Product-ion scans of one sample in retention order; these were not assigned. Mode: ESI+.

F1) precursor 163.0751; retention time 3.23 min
163.0782 (100), 105.0354 (46)

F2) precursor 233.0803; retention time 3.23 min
233.0821 (100), 105.0215 (15), 147.0756 (14), 231.1208 (13), 164.1773 (13), 177.0910 (13), 215.0106 (7), 197.9880 (5)

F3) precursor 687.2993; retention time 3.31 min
297.1476 (100), 279.1371 (66), 211.0862 (54), 105.0308 (42), 230.0772 (28), 439.2389 (28), 280.1441 (27), 337.1794 (27), 209.0578 (26), 223.0793 (25), 235.1213 (25), 279.1136 (24), 295.1557 (24), 547.2524 (24), 264.8027 (23), 397.1011 (23), 342.9639 (22), 371.1633 (22), 384.0805 (22), 282.1292 (22), 312.0895 (22), 323.1701 (22), 298.1599 (21), 315.1266 (21), 240.0539 (21), 265.0897 (21), 309.1215 (21), 331.1033 (21)

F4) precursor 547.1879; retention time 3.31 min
337.1026 (100), 338.1070 (16), 233.0790 (15), 337.0156 (4), 234.0851 (4), 335.1758 (3), 273.0731 (3), 330.1465 (3), 339.1172 (2), 225.1464 (2), 201.0090 (2), 149.0632 (2), 337.2046 (2), 304.0131 (2), 339.1846 (2)

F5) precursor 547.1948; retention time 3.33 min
337.1036 (100), 233.0791 (23), 338.0998 (17), 337.0319 (4), 335.1509 (4), 339.1199 (3), 181.0531 (3), 337.0071 (3), 377.1119 (3), 337.2006 (3), 338.1735 (2), 417.0555 (2), 369.1703 (2), 335.1817 (2), 244.0102 (2), 191.0818 (2)

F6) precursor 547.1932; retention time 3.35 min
337.1050 (100), 338.1082 (21), 233.0831 (12), 337.0107 (6), 239.1345 (5), 246.2078 (5), 371.2430 (4), 336.1220 (4), 233.1197 (4), 499.2855 (4), 513.3059 (3), 234.0770 (3), 357.1762 (3), 182.0911 (3), 339.1205 (3), 275.1683 (3), 291.2802 (3), 129.0501 (3), 182.0409 (3), 235.0598 (3), 336.9821 (3), 319.0785 (3), 135.0595 (3), 321.1890 (3), 384.1471 (3), 177.0952 (3), 299.1569 (3), 151.0677 (3)

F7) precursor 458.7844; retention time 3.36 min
251.1637 (100), 233.0769 (19), 233.0491 (18), 133.0861 (16), 247.0436 (9), 247.1325 (9), 133.0701 (9), 252.1742 (8), 217.0910 (8), 234.0763 (8), 183.1095 (7), 457.2290 (7), 265.1675 (7), 227.0474 (7), 250.1389 (7), 251.0380 (7), 288.1632 (7), 255.1531 (6), 323.1646 (6), 189.0587 (6), 163.0646 (6), 317.0997 (6), 327.2143 (5), 335.2330 (5), 405.2595 (5), 217.1212 (5), 349.1709 (5), 107.0926 (5)

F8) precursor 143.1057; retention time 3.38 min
143.1027 (100), 125.0956 (58), 97.0972 (35), 98.9742 (9)

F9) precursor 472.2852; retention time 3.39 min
133.0844 (100), 89.0580 (75), 177.1151 (75), 233.0721 (68), 261.1160 (43), 233.0215 (28), 249.0879 (25), 327.2030 (20), 262.1150 (20), 163.0637 (20), 263.0918 (19), 283.1855 (19), 355.2356 (18), 247.0683 (18), 249.1537 (17), 221.1337 (15), 469.2809 (15), 263.0541 (14), 421.2347 (14), 162.1323 (14), 178.0560 (14), 257.1890 (14), 175.0873 (14), 91.0690 (13), 109.0633 (13), 131.0509 (13), 457.2768 (13), 192.0637 (13)

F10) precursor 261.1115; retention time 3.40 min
243.1780 (100), 168.9288 (72), 167.0899 (68), 97.0643 (59), 197.0213 (58), 214.9444 (58), 169.1038 (57), 177.0963 (55), 237.0583 (52), 140.1182 (51), 160.9872 (51), 225.1507 (49), 178.9987 (47), 111.1192 (39), 245.1375 (38), 215.0271 (35)

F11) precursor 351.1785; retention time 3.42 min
235.0957 (100), 307.1412 (69), 349.2039 (49), 331.1999 (45), 293.1208 (43), 293.1508 (41), 333.2041 (41), 249.1135 (41), 193.1415 (37), 159.0515 (32), 210.0744 (29), 157.0970 (28), 237.1046 (28), 144.0876 (26), 205.0242 (26), 309.0714 (26), 333.1692 (26), 254.0605 (25), 332.1996 (23), 291.6815 (21), 208.9745 (19), 250.1940 (19), 223.1366 (18), 224.0509 (18), 293.1830 (18), 191.0974 (15), 199.1024 (11)

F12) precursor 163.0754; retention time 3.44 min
163.0729 (100), 105.0343 (48), 131.0466 (7), 147.1129 (5), 104.9810 (4)

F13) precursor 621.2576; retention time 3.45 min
277.1116 (100), 307.1003 (29), 365.1963 (22), 279.1533 (21), 278.1007 (20), 277.0347 (18), 336.1658 (15), 199.0586 (15), 279.1193 (14), 315.1618 (14), 163.0484 (14), 339.1543 (14), 393.1064 (14), 363.1622 (14), 286.1062 (13), 365.1294 (13), 210.0473 (13), 297.1456 (13), 309.1710 (13), 334.9179 (13), 314.1213 (13), 407.1797 (13), 157.0527 (12), 249.1071 (12), 263.1313 (12), 281.1439 (12), 356.1873 (12), 321.1487 (12)

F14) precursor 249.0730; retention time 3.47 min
129.0524 (100), 249.0736 (73), 105.0668 (68), 99.0781 (62), 188.0794 (56), 111.0787 (55), 135.0852 (52), 139.0388 (52), 151.0403 (52), 155.0408 (52), 183.1056 (48), 207.0524 (45), 215.0251 (41)

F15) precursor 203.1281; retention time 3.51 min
203.1308 (100), 127.0743 (15), 139.1094 (13), 163.1086 (12), 185.1138 (10), 93.0692 (9), 132.0935 (9), 157.1206 (8), 179.0003 (8)

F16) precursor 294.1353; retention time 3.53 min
211.0912 (100), 149.0562 (31), 212.0963 (17), 209.1172 (16), 211.0512 (13), 278.1769 (11), 151.0762 (9), 152.1238 (8), 205.1134 (8), 235.0954 (8), 139.0748 (8), 179.1055 (8), 183.1061 (7), 95.0859 (7), 149.0294 (7), 233.1003 (7), 221.1089 (7), 191.0986 (6), 171.1168 (6), 105.0259 (6), 180.0018 (6), 159.9628 (5), 207.0947 (5), 225.0631 (5), 230.1125 (5), 277.1854 (5), 277.2185 (5), 213.0978 (5)

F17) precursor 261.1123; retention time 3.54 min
261.1131 (100), 209.1523 (16), 143.1120 (14), 133.0918 (11), 169.1190 (9), 109.1050 (9), 227.1542 (9), 127.0728 (8), 243.1540 (8), 247.0784 (7), 244.1915 (7), 227.1143 (7), 161.0886 (7), 183.1390 (6), 225.1519 (6), 228.0807 (6), 196.1481 (6), 143.0914 (5), 245.1408 (5), 182.1234 (5), 198.0726 (5), 187.0298 (4), 196.9834 (3), 125.1104 (2)

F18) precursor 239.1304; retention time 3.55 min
163.0754 (100), 105.0350 (21), 164.0726 (19), 194.0305 (13), 237.1504 (12), 239.1318 (12), 119.0814 (12), 99.0750 (11), 173.0540 (10), 105.0027 (10), 221.1817 (10), 203.1388 (9), 183.1218 (8), 81.0698 (8), 141.0932 (7), 121.0190 (7), 175.1449 (7), 145.0698 (3), 194.9987 (2)

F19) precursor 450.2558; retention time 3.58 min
105.0367 (100), 226.1285 (78), 153.0896 (72), 89.0630 (68), 115.0332 (64), 133.0735 (64), 259.1404 (59), 113.1011 (57), 165.0927 (57), 181.1240 (57), 183.1011 (57), 405.2256 (57), 245.1383 (54), 435.1560 (54), 214.1438 (52), 277.1164 (51), 277.1472 (51), 288.1510 (51), 448.2155 (51), 173.1173 (50), 194.0585 (50), 385.1765 (46), 206.1425 (45), 203.1784 (43), 395.2786 (43), 397.2270 (42), 109.1079 (41), 185.1243 (41)

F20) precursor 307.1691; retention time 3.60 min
307.1679 (100), 131.0482 (80), 107.0471 (53), 171.0774 (35), 305.1408 (34), 187.1126 (29), 147.0807 (28), 163.1003 (26), 133.1056 (23), 189.0201 (23), 291.1980 (23), 167.0894 (22), 114.0868 (21), 159.0630 (21), 159.0903 (21), 133.0692 (20), 222.1756 (19), 251.2060 (19), 113.0944 (19), 169.0843 (19), 292.2347 (19), 298.0983 (19), 143.0878 (18), 173.0954 (18), 243.1109 (18), 230.1678 (18), 223.1138 (18), 253.1357 (18)

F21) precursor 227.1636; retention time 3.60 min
149.0595 (100), 211.0957 (76), 209.1466 (39), 211.0544 (35), 209.1138 (30), 149.1008 (23), 210.1516 (21), 167.1094 (20), 85.0709 (18), 125.1003 (17), 105.0331 (16), 151.1112 (16), 99.0838 (14), 133.1004 (14), 105.0137 (13), 127.9798 (11), 191.1147 (11), 192.1471 (7), 106.0199 (5), 127.0716 (5)

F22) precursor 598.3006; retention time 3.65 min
184.0733 (100), 598.3030 (62), 407.0469 (16), 133.0909 (13), 353.1692 (11), 595.3450 (11), 369.0746 (10), 253.0836 (9), 281.1698 (9), 257.1449 (9), 164.0462 (9), 185.0796 (9), 298.1530 (9), 339.1104 (9), 210.0929 (8), 203.0972 (8), 150.1028 (8), 281.1382 (8), 158.0932 (8), 388.1897 (8), 186.0845 (8), 284.1791 (8), 409.0268 (8), 381.1180 (7), 481.2892 (7), 179.0952 (7), 183.0905 (7), 213.0336 (7)

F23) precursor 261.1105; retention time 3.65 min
202.1340 (100), 212.1322 (99), 203.1492 (88), 157.1242 (70), 169.0490 (68), 193.0887 (62), 93.0702 (57), 228.1733 (44), 257.0622 (32)

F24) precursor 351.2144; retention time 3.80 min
351.2099 (100), 349.1940 (12), 183.0765 (5), 333.3117 (5), 349.1638 (5), 149.0559 (5), 333.1913 (4), 333.0922 (4), 198.0603 (4), 217.1600 (4), 93.0662 (4), 211.1204 (3), 151.0992 (3), 195.0960 (3), 265.1337 (3), 334.1746 (3), 225.0613 (3), 89.0608 (3), 185.0596 (3), 328.1498 (3), 271.1817 (2), 193.0395 (2), 335.1820 (2), 245.1052 (2), 303.1082 (2), 316.1656 (2), 218.1628 (2), 349.2993 (2)

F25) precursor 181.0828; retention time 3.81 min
181.0866 (100), 163.0754 (32), 135.0836 (15), 165.0867 (11), 105.0341 (8), 99.0467 (7), 122.0733 (7), 121.0976 (7), 164.0482 (6), 99.0311 (6), 139.0729 (6), 93.0727 (6), 136.0437 (5), 139.1188 (5), 153.0333 (5), 164.0828 (5), 173.0178 (5), 97.9879 (4), 137.1379 (4), 163.0074 (4)

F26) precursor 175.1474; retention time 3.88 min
175.1452 (100), 119.0879 (25), 143.0760 (19), 147.1175 (14), 117.0079 (14), 139.1237 (13), 135.1075 (12), 105.0735 (9)

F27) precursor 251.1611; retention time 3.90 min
251.1575 (100), 123.1239 (6), 207.1581 (5), 233.1271 (5), 177.1000 (5), 209.1185 (5), 149.9721 (3), 159.1264 (3), 192.1165 (3), 157.2013 (2)

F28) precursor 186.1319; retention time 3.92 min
163.1138 (100), 181.1145 (43), 95.0785 (26), 109.0958 (24), 97.0676 (21), 107.0865 (20), 105.0358 (18), 145.1068 (15), 151.0770 (11), 109.0632 (9), 181.0234 (6)

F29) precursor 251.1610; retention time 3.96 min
251.1598 (100), 213.0266 (19), 249.1553 (18), 215.0241 (16), 135.1194 (16), 235.1314 (15), 191.1363 (14), 192.1275 (13), 232.1265 (13), 158.0932 (13), 233.1508 (12), 240.0430 (12), 105.0374 (12), 209.0863 (11), 191.0455 (11), 224.2031 (10), 149.0468 (9), 234.1326 (4)

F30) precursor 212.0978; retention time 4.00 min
149.0599 (100), 105.0333 (30), 193.1197 (16), 135.1197 (14), 195.1379 (14), 150.0630 (13), 99.0460 (13), 149.0222 (12), 125.0176 (6), 181.0726 (6), 88.0986 (6), 134.0880 (6), 175.1578 (5), 121.1010 (5), 93.0648 (5), 126.0641 (4), 133.0998 (4), 153.1261 (4), 193.1647 (4), 169.0883 (4), 176.1457 (3), 193.0741 (3), 149.1276 (3), 175.1390 (3), 186.1060 (3), 110.0470 (3), 146.0282 (3), 151.8657 (2)

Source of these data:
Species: Homo sapiens
Instrument: maXis
Preparation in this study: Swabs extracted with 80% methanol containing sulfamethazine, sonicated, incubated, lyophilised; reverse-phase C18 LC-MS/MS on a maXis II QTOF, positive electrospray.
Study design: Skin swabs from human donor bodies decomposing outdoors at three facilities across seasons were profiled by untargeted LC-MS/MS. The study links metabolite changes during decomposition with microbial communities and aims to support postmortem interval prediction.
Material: skin swab
Method: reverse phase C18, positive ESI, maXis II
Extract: 80% methanol
Treatment: decomposition of donor body outdoors
Clinical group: deceased
Title: Postmortem interval prediction using metabolomics - Skin samples during decomposition
